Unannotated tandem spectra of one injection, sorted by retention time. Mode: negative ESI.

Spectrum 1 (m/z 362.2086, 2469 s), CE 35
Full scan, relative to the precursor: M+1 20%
peaks = {164.0799: 100, 318.2091: 31, 214.2036: 25, 146.9876: 18, 197.1804: 8}

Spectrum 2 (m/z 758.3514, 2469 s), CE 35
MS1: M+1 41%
peaks = {740.4434: 100, 739.6799: 95, 714.5667: 21, 713.6072: 19, 728.3107: 16, 748.7355: 15, 342.2948: 8, 731.0684: 8, 696.4877: 7, 726.7678: 6, 554.1104: 6, 722.4180: 5, 695.4479: 5, 741.5591: 5, 727.4671: 4, 723.1634: 4, 670.4603: 4, 721.3934: 4, 629.4880: 4, 738.9110: 3, 425.4752: 3, 626.2104: 3, 642.4091: 3, 519.5464: 3, 641.6342: 3, 643.3920: 3, 698.4122: 2, 592.8509: 2}

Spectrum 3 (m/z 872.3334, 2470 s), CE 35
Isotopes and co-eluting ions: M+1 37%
peaks = {854.3844: 100, 853.6243: 56, 836.3267: 26, 828.4987: 12, 635.3898: 10, 827.4926: 6, 718.3692: 5, 670.4627: 4, 842.2363: 3, 742.3683: 3, 652.3555: 3, 726.5516: 2, 753.4466: 2, 810.4140: 2, 841.1597: 2}

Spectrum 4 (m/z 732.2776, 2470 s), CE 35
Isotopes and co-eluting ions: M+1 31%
peaks = {316.2063: 100, 714.3929: 35, 688.4531: 11, 713.6128: 7, 702.4608: 6, 687.5585: 3, 670.4958: 2}

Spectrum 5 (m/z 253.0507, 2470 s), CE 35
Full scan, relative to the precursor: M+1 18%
peaks = {223.9978: 100, 209.0565: 100, 225.0590: 93, 208.1251: 86, 223.0573: 46, 196.9940: 34, 134.9921: 20, 131.9212: 15, 222.0529: 13, 183.0495: 13, 160.0763: 12, 238.0524: 11, 196.2399: 10, 209.9354: 10, 251.2845: 10, 235.1193: 9, 226.2280: 9, 185.1945: 7, 123.8761: 6, 181.0330: 6, 210.8551: 5, 164.9331: 5, 91.8781: 5, 206.9281: 5, 133.0415: 5, 120.0889: 4, 169.0908: 4, 116.8361: 4}

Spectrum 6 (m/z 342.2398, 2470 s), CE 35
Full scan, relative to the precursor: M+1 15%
peaks = {129.9606: 100, 298.3161: 46, 211.1116: 39, 116.0373: 12, 225.2437: 10}

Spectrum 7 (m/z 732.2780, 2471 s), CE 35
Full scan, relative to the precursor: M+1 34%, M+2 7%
peaks = {713.3104: 100, 714.4056: 37, 687.4233: 32, 722.4510: 18, 701.2711: 15, 503.1719: 11, 688.5217: 10, 502.4260: 9, 669.6024: 8, 600.4713: 7, 584.2769: 7, 715.3487: 6, 702.5833: 6, 487.7205: 6, 576.1248: 5, 504.4933: 5, 614.4323: 5, 692.1490: 5, 558.4788: 5, 602.4728: 5, 390.1725: 5, 643.4439: 5, 586.5215: 4, 696.7725: 4, 690.5894: 4, 630.5320: 4, 523.6280: 4, 323.3543: 4}

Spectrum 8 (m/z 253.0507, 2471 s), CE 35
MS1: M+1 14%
peaks = {224.1237: 100, 225.1029: 76, 209.1609: 54, 223.0888: 47, 197.1325: 28, 208.1646: 26, 226.0934: 15, 209.9961: 12, 181.0825: 10, 234.9884: 8, 169.0003: 5, 136.0497: 5, 211.1684: 5, 165.0996: 4, 163.0361: 4, 184.8761: 4, 186.0505: 4, 131.9786: 3, 233.9267: 3, 196.1368: 3, 251.1580: 3, 135.1590: 3, 161.1120: 3, 160.0760: 2, 132.9108: 2, 143.1533: 2}

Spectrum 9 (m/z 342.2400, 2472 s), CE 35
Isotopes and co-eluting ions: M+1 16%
peaks = {130.0821: 100, 298.2711: 52, 211.1797: 42, 116.0253: 10, 225.2835: 10, 229.1633: 2}

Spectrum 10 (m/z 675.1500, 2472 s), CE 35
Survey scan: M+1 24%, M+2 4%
peaks = {656.5238: 100, 665.9086: 99, 643.9310: 87, 657.3913: 45, 652.9069: 23, 634.9678: 23, 512.4095: 11, 630.3536: 10, 422.3035: 9, 653.5179: 6, 466.2999: 5, 631.4341: 4, 375.4318: 4, 645.2303: 4, 543.3900: 4, 638.3804: 4, 635.6532: 3, 639.3201: 3, 510.2923: 3, 586.4073: 3, 660.0670: 3, 658.5021: 3, 513.4167: 2, 569.2002: 2, 546.4570: 2, 383.2999: 2, 423.3174: 2}

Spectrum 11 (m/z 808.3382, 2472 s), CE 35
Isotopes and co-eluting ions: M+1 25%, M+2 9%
peaks = {790.4515: 100, 789.5761: 32, 557.2227: 10, 772.4014: 9, 460.1064: 9, 442.2719: 7, 777.2353: 6, 477.1765: 6, 677.4414: 4, 746.5544: 4, 555.4308: 3, 659.6744: 3, 778.3238: 3, 537.3286: 3, 771.3135: 3, 763.6641: 3, 773.5356: 2, 298.1981: 2, 740.3910: 2, 673.8197: 2, 679.7905: 2, 663.5743: 2, 622.7612: 2}

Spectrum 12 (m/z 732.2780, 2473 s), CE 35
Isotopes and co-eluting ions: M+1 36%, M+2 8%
peaks = {316.2737: 100, 714.4127: 44, 713.3539: 38, 688.4985: 18, 687.4616: 11, 702.4587: 8, 701.4404: 6, 722.6813: 6, 700.4611: 3, 471.4975: 3, 715.5019: 3, 617.4815: 3, 669.2689: 2, 670.4728: 2, 709.5789: 2, 644.2125: 2}

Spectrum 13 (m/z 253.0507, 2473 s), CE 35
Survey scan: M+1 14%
peaks = {224.0691: 100, 209.1278: 85, 225.0883: 69, 208.0548: 61, 223.1389: 25, 197.0615: 25, 132.0332: 22, 196.1844: 15, 251.1589: 12, 235.1819: 10, 181.1342: 10, 134.9689: 9, 179.8979: 8, 133.1547: 7, 187.1556: 7, 185.1503: 6, 210.2656: 6, 143.1196: 5, 184.1068: 4, 194.8779: 4, 191.1400: 3, 115.8375: 3, 186.1384: 3, 221.9686: 3, 166.8038: 3, 182.1395: 2}

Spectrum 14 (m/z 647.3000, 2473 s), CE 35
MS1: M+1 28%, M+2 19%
peaks = {629.2750: 100, 602.4581: 77, 412.2092: 25, 603.4497: 18, 430.3553: 8, 637.5712: 6, 332.3114: 5, 601.4198: 5, 461.3699: 3, 447.3643: 3, 545.4893: 3, 216.1989: 2}

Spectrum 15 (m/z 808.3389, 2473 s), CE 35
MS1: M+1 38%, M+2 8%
peaks = {790.5281: 100, 789.7817: 56, 772.2695: 16, 557.3744: 12, 442.2410: 12, 460.3262: 9, 328.9727: 8, 477.4398: 6, 778.5031: 6, 677.4753: 6, 676.6988: 5, 793.9999: 5, 764.5097: 4, 592.4383: 4, 773.3193: 3, 627.2807: 3, 593.6508: 3, 622.9542: 3, 799.0529: 3, 746.4758: 3, 633.3122: 2, 537.2823: 2, 660.7457: 2, 590.0480: 2, 766.1035: 2}

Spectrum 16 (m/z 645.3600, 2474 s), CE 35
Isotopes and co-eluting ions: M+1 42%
peaks = {601.3940: 100, 626.4378: 9, 627.4418: 7, 544.3888: 4}

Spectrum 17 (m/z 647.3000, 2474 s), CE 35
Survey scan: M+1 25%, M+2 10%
peaks = {629.2935: 100, 602.5023: 76, 412.2631: 29, 603.4168: 18, 430.2639: 10, 601.6240: 7, 332.2049: 4, 637.3322: 4, 447.3469: 3, 461.3749: 3, 216.1126: 3, 545.4417: 2}

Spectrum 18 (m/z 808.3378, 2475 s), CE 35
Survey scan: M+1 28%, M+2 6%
peaks = {790.3186: 100, 789.2609: 13, 791.3922: 12, 557.3462: 12, 772.3879: 9, 442.1932: 8, 460.3845: 8, 763.7122: 6, 328.9558: 4, 738.4372: 3, 764.6428: 3, 771.3327: 3, 668.7849: 3, 615.4699: 3, 281.1736: 2, 681.8979: 2, 677.5043: 2}

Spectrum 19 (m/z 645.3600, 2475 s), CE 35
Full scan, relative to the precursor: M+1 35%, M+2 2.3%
peaks = {601.4109: 100, 626.4022: 5, 627.4042: 5, 544.4396: 4}

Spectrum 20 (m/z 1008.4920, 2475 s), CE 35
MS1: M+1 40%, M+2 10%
peaks = {990.5604: 100, 964.4465: 5, 946.4159: 5, 978.7803: 3}

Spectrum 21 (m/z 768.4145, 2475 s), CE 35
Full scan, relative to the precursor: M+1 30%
peaks = {750.4180: 100, 639.5001: 11, 638.5231: 8, 621.2834: 5, 724.5009: 3, 732.4976: 3, 507.4579: 3}

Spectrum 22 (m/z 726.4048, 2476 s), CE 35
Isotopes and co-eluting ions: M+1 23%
peaks = {696.4191: 100, 708.4656: 99, 678.3867: 42, 340.2744: 37, 645.3881: 20, 542.4318: 14, 707.4959: 14, 681.4814: 13, 682.4905: 9, 355.3800: 8, 646.5304: 7, 595.3303: 7, 468.3250: 6, 664.4733: 5, 663.3493: 5, 524.5134: 5, 384.2501: 5, 621.4741: 4, 454.3822: 4, 716.7036: 4, 227.1688: 4, 512.2795: 3, 521.5013: 3, 579.4903: 2, 427.3555: 2, 551.3479: 2, 565.4426: 2}

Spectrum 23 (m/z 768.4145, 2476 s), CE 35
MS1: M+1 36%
peaks = {750.3777: 100, 639.4923: 10, 638.3989: 7, 621.5861: 6, 732.5468: 5, 523.9866: 2, 411.4484: 2}

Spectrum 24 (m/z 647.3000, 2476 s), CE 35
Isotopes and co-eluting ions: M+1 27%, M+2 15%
peaks = {629.2975: 100, 602.4163: 56, 412.2836: 23, 603.5246: 13, 430.2675: 10, 637.4542: 5, 332.2019: 3, 447.3328: 3, 601.4404: 3, 461.2226: 3, 617.4538: 2}

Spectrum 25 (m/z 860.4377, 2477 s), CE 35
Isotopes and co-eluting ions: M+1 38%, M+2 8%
peaks = {842.3812: 100, 798.4634: 10, 824.4352: 4, 468.2678: 4, 512.2847: 3, 843.5189: 2}

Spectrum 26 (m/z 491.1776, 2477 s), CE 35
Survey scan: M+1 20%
peaks = {473.2054: 100, 267.0742: 77, 429.2298: 63, 431.2685: 45, 249.0323: 43, 315.2545: 33, 376.2955: 24, 447.3357: 17, 375.3568: 13, 180.0682: 7, 223.1378: 5, 461.3965: 5, 163.0898: 4, 179.1863: 4, 455.3463: 4, 197.1121: 3, 228.1732: 3, 227.0238: 3, 241.1550: 3, 349.1323: 3, 257.0683: 3, 231.0172: 3, 181.0728: 3, 258.0836: 2}

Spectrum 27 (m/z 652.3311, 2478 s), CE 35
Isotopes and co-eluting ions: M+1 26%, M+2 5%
peaks = {622.3784: 100, 634.4064: 26, 428.3943: 17, 505.3627: 10, 398.3725: 10, 535.3273: 6, 633.3751: 4, 410.3633: 3, 337.2025: 2, 333.3843: 2, 377.1620: 2}

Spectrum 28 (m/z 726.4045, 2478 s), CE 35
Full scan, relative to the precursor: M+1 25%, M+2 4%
peaks = {708.4852: 100, 696.5732: 91, 678.4025: 44, 340.2676: 41, 645.4476: 19, 542.4506: 18, 681.4824: 11, 707.3322: 10, 355.2480: 9, 646.3811: 7, 384.2833: 7, 595.2225: 6, 682.5932: 6, 695.9548: 6, 468.3785: 6, 621.3194: 5, 454.4454: 5, 512.3289: 5, 664.4518: 5, 354.3609: 4, 690.4120: 4, 521.4189: 3, 551.3929: 3, 227.1809: 3, 427.4734: 3, 565.1705: 3, 663.4639: 2, 579.4450: 2}

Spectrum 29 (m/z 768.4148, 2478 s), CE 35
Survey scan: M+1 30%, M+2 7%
peaks = {750.4209: 100, 621.5425: 5, 639.5645: 5, 732.3715: 5, 507.4042: 2}

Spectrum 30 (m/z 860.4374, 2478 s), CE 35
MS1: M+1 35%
peaks = {842.3685: 100, 798.5012: 11, 512.2234: 5, 468.3076: 4, 824.5167: 3}

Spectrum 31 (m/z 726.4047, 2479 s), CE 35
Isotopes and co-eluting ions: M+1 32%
peaks = {696.4363: 100, 708.4644: 93, 340.3463: 50, 678.5558: 48, 645.4561: 18, 542.4031: 17, 707.5289: 11, 681.4243: 10, 595.3075: 8, 355.3312: 7, 682.4550: 6, 384.2421: 6, 454.3896: 5, 690.4573: 5, 468.3232: 5, 621.3683: 4, 354.2017: 4, 646.4636: 4, 427.3800: 4, 664.4713: 4, 551.3820: 4, 512.4691: 3, 521.4805: 3, 227.1899: 2, 597.5196: 2, 663.5488: 2, 622.4688: 2, 717.2325: 2}

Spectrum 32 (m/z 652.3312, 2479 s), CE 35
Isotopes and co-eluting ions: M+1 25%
peaks = {622.4095: 100, 634.3737: 26, 428.3888: 15, 505.3857: 11, 398.2650: 9, 633.3050: 5, 535.2774: 4, 337.3008: 2}

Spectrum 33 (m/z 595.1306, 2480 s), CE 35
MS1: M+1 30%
peaks = {576.3113: 100, 371.0637: 25, 577.3742: 24, 397.1387: 18, 558.2744: 10, 559.4289: 4, 389.2314: 4, 585.5786: 4, 327.1075: 3, 197.0431: 3, 353.2146: 2, 223.0444: 2}

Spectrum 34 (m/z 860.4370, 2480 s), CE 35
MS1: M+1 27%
peaks = {842.3979: 100, 798.4319: 10, 512.2034: 3, 824.3217: 3, 468.2238: 3, 843.4732: 2}

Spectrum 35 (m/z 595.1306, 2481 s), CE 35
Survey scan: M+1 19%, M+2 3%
peaks = {576.3294: 100, 371.1472: 40, 397.1188: 29, 577.2538: 25, 558.2819: 13, 585.5881: 7, 389.1329: 5, 559.3972: 5, 327.1699: 5, 223.0569: 3, 197.0067: 3, 265.1113: 2, 550.5654: 2, 551.4759: 2, 172.9538: 2}

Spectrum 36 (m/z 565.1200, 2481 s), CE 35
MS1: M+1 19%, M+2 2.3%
peaks = {371.0975: 100, 367.0574: 19, 546.2930: 10, 520.4210: 9, 521.2405: 9, 389.2288: 8, 547.3199: 7, 172.9833: 6, 327.1044: 6, 197.0365: 5, 323.1383: 5, 265.1528: 3, 449.3727: 3, 261.1398: 2, 193.1143: 2}

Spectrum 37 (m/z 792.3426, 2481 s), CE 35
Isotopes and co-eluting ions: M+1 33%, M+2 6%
peaks = {774.3810: 100, 756.4023: 22, 610.2635: 3, 775.4813: 3, 512.3649: 2, 738.4546: 2, 574.3763: 2, 747.6000: 2}

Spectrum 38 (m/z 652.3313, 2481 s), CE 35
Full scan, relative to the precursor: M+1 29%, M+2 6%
peaks = {622.4437: 100, 634.4484: 31, 428.3500: 21, 505.4568: 12, 398.3624: 10, 633.4404: 8, 535.3351: 4, 410.2806: 4, 377.3073: 2, 333.3539: 2, 337.2606: 2}

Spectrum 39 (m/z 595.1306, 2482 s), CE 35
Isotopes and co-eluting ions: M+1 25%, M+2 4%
peaks = {576.3139: 100, 371.1673: 71, 397.0566: 50, 577.3380: 25, 558.3167: 13, 389.1978: 12, 327.1159: 9, 197.1248: 7, 222.9996: 6, 585.5701: 5, 353.2141: 4, 559.3709: 4, 265.1282: 4, 172.9640: 3, 415.1052: 3, 191.0672: 2, 291.0734: 2, 551.4357: 2}

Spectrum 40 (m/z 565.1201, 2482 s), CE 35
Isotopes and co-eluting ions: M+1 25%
peaks = {371.1660: 100, 367.0811: 19, 197.0858: 9, 389.1402: 9, 546.3564: 9, 520.3398: 8, 172.8904: 7, 323.1721: 7, 327.1483: 6, 547.4147: 5, 521.4105: 4, 534.5324: 3, 265.1312: 3, 555.7925: 2}

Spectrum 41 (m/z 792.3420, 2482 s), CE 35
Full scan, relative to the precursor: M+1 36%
peaks = {774.3303: 100, 756.3510: 19, 738.3204: 3, 512.3102: 2}

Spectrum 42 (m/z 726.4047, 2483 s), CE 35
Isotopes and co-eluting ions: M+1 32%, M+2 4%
peaks = {708.4615: 100, 696.4555: 93, 678.4197: 54, 340.2275: 48, 709.4173: 38, 697.4963: 37, 542.3730: 17, 679.4382: 16, 355.3561: 12, 595.3472: 10, 341.2039: 7, 468.4738: 6, 384.3337: 5, 454.3330: 5, 524.3443: 5, 683.4807: 5, 665.4233: 5, 354.2921: 5, 682.4883: 5, 664.4870: 4, 427.3920: 4, 646.5019: 4, 512.4656: 4, 690.3951: 4, 579.4229: 4, 227.1358: 3, 543.3417: 3, 578.3494: 2}

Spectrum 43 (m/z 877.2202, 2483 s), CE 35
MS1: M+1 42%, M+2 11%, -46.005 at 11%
peaks = {860.4921: 100, 861.4084: 53, 843.3535: 10, 834.4243: 8, 835.5094: 8, 848.5765: 3, 816.4985: 3, 869.7888: 3, 817.5009: 2, 842.4430: 2, 847.6259: 2, 846.0245: 2}

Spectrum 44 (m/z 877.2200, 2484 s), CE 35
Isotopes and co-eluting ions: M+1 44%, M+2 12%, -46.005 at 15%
peaks = {858.4774: 100, 859.4062: 65, 832.4161: 13, 833.5125: 9, 846.4108: 6, 840.4241: 5, 841.4804: 5, 815.3612: 3, 814.4246: 3, 867.4317: 3, 747.4305: 2, 762.4020: 2, 856.0367: 2}

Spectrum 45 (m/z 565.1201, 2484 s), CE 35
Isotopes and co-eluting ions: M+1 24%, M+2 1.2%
peaks = {371.1190: 100, 367.1689: 18, 389.1255: 11, 196.9872: 7, 173.0441: 6, 520.4261: 6, 546.3544: 5, 327.1514: 5, 323.1433: 5, 265.1458: 5, 547.2361: 4, 521.3318: 3, 534.4371: 3, 193.0618: 2, 191.0576: 2}

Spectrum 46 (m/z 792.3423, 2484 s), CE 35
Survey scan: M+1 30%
peaks = {774.3284: 100, 756.3555: 18, 738.3543: 3, 512.2841: 2}

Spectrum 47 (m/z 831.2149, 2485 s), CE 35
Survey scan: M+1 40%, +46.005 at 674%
peaks = {812.4268: 100, 813.3915: 96, 786.4719: 20, 787.5594: 18, 702.4858: 11, 769.3908: 9, 801.4335: 9, 800.5264: 9, 795.3920: 8, 794.3743: 7, 581.3353: 4, 680.5336: 4, 750.3027: 4, 814.3985: 4, 821.4658: 4, 684.4662: 4, 768.1866: 4, 765.4581: 4, 700.3481: 3, 699.3102: 3, 799.4533: 3, 751.5051: 3, 766.5809: 3, 685.3837: 3, 650.3293: 2, 743.6743: 2, 495.2979: 2, 432.4463: 2}

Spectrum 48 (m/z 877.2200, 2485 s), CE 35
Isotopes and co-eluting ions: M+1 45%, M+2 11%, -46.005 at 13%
peaks = {858.4623: 100, 859.4103: 79, 833.4769: 13, 832.3795: 12, 846.2068: 10, 840.3868: 7, 841.4408: 5, 847.5298: 4, 582.3644: 3, 815.4415: 3, 814.3569: 3}

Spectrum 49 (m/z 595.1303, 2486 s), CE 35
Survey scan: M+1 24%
peaks = {371.0876: 100, 397.0664: 78, 389.1877: 15, 327.0975: 14, 577.1919: 12, 223.1737: 7, 197.0589: 7, 172.9636: 6, 353.1505: 6, 265.2120: 5, 191.0919: 4, 398.1752: 4, 372.2230: 3, 291.1620: 3, 415.2518: 2}

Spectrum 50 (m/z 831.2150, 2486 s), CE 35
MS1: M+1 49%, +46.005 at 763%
peaks = {812.4682: 100, 813.4315: 74, 786.4433: 23, 787.6021: 17, 795.3553: 12, 702.4667: 10, 750.3482: 7, 801.3427: 7, 794.3159: 7, 684.3932: 5, 769.4855: 5, 768.4564: 4, 800.4404: 4, 799.5900: 4, 821.7111: 3, 814.4031: 2, 766.2971: 2, 742.3835: 2, 715.3381: 2, 757.0212: 2, 665.0778: 2, 716.4083: 2, 796.4614: 2, 711.4559: 2}

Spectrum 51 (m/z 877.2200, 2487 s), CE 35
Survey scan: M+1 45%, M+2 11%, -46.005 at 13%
peaks = {860.4404: 100, 861.4441: 21, 834.4873: 5, 848.4475: 3, 843.4577: 3, 835.4613: 3, 842.4031: 2, 816.3902: 2, 869.9446: 2}

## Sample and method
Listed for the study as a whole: food metagenome, blank sample
Mass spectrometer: LTQ-FT (Thermo Fisher Scientific)
This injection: organism: food metagenome; food: Natto
Project: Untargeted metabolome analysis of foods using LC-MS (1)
